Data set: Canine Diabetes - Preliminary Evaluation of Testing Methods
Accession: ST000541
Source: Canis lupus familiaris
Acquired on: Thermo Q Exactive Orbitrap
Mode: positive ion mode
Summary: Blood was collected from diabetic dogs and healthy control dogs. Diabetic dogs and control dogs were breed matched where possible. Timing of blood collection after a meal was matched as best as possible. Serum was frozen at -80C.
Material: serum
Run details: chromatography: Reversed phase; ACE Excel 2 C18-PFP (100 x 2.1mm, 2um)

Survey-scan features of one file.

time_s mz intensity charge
58 102.0129 8.3e4 -
58 187.9864 8.2e4 -
58 169.9761 8.1e4 -
58 155.1066 7.8e4 -
58 130.0336 7.7e4 -
58 84.0636 7.5e4 -
58 140.9956 7.3e4 -
58 293.2062 7.3e4 -
59 184.9850 5.6e5 -
59 120.0236 3.4e5 -
59 118.5257 3.0e5 -
59 201.0612 2.6e5 -
59 82.0263 2.1e5 -
59 219.0968 1.3e5 -
59 219.0713 1.3e5 -
59 101.5275 1.2e5 -
59 159.0762 1.2e5 -
59 82.5371 1.1e5 -
59 163.9645 9.6e4 -
59 127.5441 9.6e4 -
59 138.9858 7.5e4 -
59 123.0108 7.3e4 -
60 103.0389 9.5e5 -
60 109.5203 4.8e5 -
60 205.0014 2.5e5 -
60 190.0817 2.5e5 -
60 282.1175 2.3e5 -
60 161.9691 1.9e5 -
60 121.0506 1.1e5 -
60 220.9738 1.1e5 -
60 198.0426 1.1e5 -
60 123.0439 9.4e4 -
60 121.0282 9.1e4 -
60 173.0554 8.3e4 -
60 131.0451 7.8e4 -
60 233.1238 8.8e5 -
60 99.0032 2.1e5 -
60 156.0416 1.9e5 -
60 165.1229 1.6e5 -
60 205.1179 1.5e5 -
60 152.9970 1.2e5 -
60 134.0808 1.2e5 -
60 137.9867 7.8e4 -
60 161.0917 7.8e4 -
61 185.0301 2.0e5 -
61 113.0708 1.7e5 -
61 148.0183 1.7e5 -
61 97.9684 9.9e4 -
61 97.0076 9.9e4 -
61 139.0867 8.8e4 -
62 139.9819 6.1e5 -
62 257.1600 4.5e5 -
62 128.0190 4.2e5 -
62 146.5382 3.3e5 -
62 100.0327 3.2e5 -
62 162.0071 3.1e5 -
62 187.0709 3.0e5 -
62 116.9659 3.0e5 -
62 135.9451 3.0e5 -
62 89.0345 2.7e5 -
62 212.1124 2.6e5 -
62 217.0678 2.0e5 -
62 129.0908 1.8e5 -
62 84.0804 1.6e5 -
62 192.0863 1.5e5 -
62 177.9793 1.4e5 -
62 164.9478 1.4e5 -
62 141.0908 1.3e5 -
62 278.1230 1.2e5 -
62 174.0761 1.1e5 -
62 166.9859 1.1e5 -
62 160.9720 1.1e5 -
62 167.9766 9.9e4 -
62 263.0689 9.8e4 -
62 279.1416 9.7e4 -
62 125.0232 9.0e4 -
62 100.9316 8.9e4 -
62 161.0442 7.8e4 -
62 283.1624 7.7e4 -
62 190.0021 7.6e4 -
63 229.1289 7.1e5 -
63 150.0138 3.5e5 -
63 99.0440 2.6e5 -
63 115.0753 2.6e5 -
63 182.0572 2.5e5 -
63 109.0315 2.0e5 -
63 105.0032 1.4e5 -
63 153.9555 1.2e5 -
63 163.9399 9.7e4 -
63 107.9503 8.8e4 -
63 114.9712 8.4e4 -
63 144.9995 7.8e4 -
63 102.0206 7.7e4 -
63 157.0858 7.6e4 -
64 189.1229 8.0e5 -
64 128.0340 4.4e5 -
64 92.5223 1.8e5 -
64 188.0911 1.3e5 -
64 276.1184 1.0e5 -
64 184.0576 9.1e4 -
